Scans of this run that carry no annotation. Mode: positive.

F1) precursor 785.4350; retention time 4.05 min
215.1384: 6
462.2653: 19
463.2722: 10
480.2763: 100
481.2806: 34
482.2764: 18
483.2921: 5
498.2316: 5
498.2915: 23
499.2949: 9
500.3097: 5
516.3126: 8
517.3052: 7
518.2945: 5
533.3245: 7
538.2827: 42
539.2798: 15
540.2858: 7

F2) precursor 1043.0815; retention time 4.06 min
462.2756: 13
480.2791: 100
481.2784: 37
498.2311: 7
498.2840: 23
499.2939: 9
516.2478: 9
516.2960: 40
517.2908: 10
532.3036: 12
537.2944: 7
538.2795: 22
539.2946: 8
542.2947: 7
1031.5862: 52
1032.5966: 29
1033.5800: 29
1034.5962: 8

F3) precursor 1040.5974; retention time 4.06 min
462.2711: 7
480.2768: 100
481.2784: 31
482.2775: 13
483.2910: 11
498.2805: 19
499.2908: 22
501.3019: 6
516.2965: 42
517.3018: 21
518.3110: 7
520.2634: 6
538.2816: 38
539.2787: 11
1031.5942: 74
1032.5887: 32
1033.6119: 13
1034.6040: 14

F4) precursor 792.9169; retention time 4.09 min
126.0196: 10
190.0539: 5
215.1389: 8
279.1761: 9
337.2522: 11
420.7346: 6
450.2691: 8
462.2684: 11
463.2693: 22
480.2717: 100
481.2759: 27
482.2773: 11
498.2431: 5
498.2878: 14
533.3027: 7
538.2850: 7
554.2474: 6
557.2608: 6

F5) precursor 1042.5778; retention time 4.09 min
480.2765: 100
481.2392: 7
481.2768: 13
498.2484: 5
498.2931: 23
499.2870: 8
500.2912: 5
516.3002: 25
527.3277: 5
538.2793: 27
539.2749: 8
539.3124: 6
1031.5112: 13
1031.5880: 38
1032.4957: 5
1032.5935: 20
1033.5981: 9
1034.5854: 6

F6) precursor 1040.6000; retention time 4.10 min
462.2650: 11
480.2751: 100
481.2821: 26
482.2683: 6
498.2781: 27
499.2913: 10
516.2988: 29
528.3013: 8
533.2660: 7
533.3134: 6
538.2792: 23
788.9156: 7
1031.5050: 11
1031.5809: 42
1032.5073: 7
1032.5873: 25
1033.5846: 10
1036.5879: 6

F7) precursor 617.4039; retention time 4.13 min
86.1007: 8
126.0191: 10
129.1306: 8
171.1202: 10
187.1088: 10
203.2221: 100
204.2266: 17
229.1516: 52
253.2020: 7
272.1544: 9
355.2656: 12
373.2770: 7
462.2645: 31
463.2567: 15
464.2509: 9
480.2770: 61
481.2484: 10
481.2804: 15

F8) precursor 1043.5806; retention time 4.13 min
462.2648: 14
480.2765: 100
481.2867: 17
482.2774: 14
498.2876: 32
499.2957: 11
500.3180: 6
516.3201: 19
517.2987: 15
530.3156: 10
533.3400: 6
538.2751: 20
539.2837: 8
1031.5947: 38
1032.5199: 8
1032.5797: 17
1032.6317: 10
1033.6075: 12

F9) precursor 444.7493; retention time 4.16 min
86.0947: 18
115.0880: 10
129.1018: 8
143.1140: 8
159.0892: 20
173.1283: 13
177.0528: 100
178.0555: 19
183.1473: 9
197.1269: 17
201.1174: 11
204.1352: 14
250.1443: 8
267.1717: 35
268.1721: 12
328.0846: 8
344.1888: 11
390.2139: 11

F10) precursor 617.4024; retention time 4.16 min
126.0228: 28
171.1176: 15
203.2244: 96
204.2178: 14
215.1418: 14
229.1517: 68
230.1528: 17
244.1623: 15
270.1788: 21
337.2527: 27
355.2617: 22
359.7138: 15
462.2654: 44
463.2715: 22
480.2787: 100
481.2781: 30
482.2703: 15
498.2964: 17

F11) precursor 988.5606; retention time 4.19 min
101.0716: 8
126.0239: 8
190.0488: 12
215.1634: 8
448.2385: 7
462.2714: 11
463.2777: 13
472.3590: 20
478.2623: 7
480.2835: 100
481.2840: 17
483.2917: 8
498.2992: 19
516.2964: 13
516.3456: 8
538.2757: 8
711.8769: 8
979.4530: 8

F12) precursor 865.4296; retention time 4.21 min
126.0180: 10
188.1091: 8
304.1436: 8
337.2568: 13
462.2643: 19
480.2777: 100
481.2838: 30
482.2784: 15
496.2870: 16
497.2786: 11
528.2529: 15
532.2732: 8
538.2901: 9
633.2878: 16
675.3268: 33
746.3781: 12
747.3973: 9
865.4295: 52

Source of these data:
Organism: Mus musculus
Mass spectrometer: maXis
Study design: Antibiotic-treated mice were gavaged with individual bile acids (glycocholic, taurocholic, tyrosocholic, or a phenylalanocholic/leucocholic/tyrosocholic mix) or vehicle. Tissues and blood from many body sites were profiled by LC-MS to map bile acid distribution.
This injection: extract: methanol-water (7:3); health: healthy; method: C18 reverse phase, ESI positive, maXis Impact HD; background: antibiotic treated (ampicillin, vancomycin, neomycin, metronidazole); treatment: vehicle gavage; material: jejunum
Data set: Antibiotic Mice All Tissue
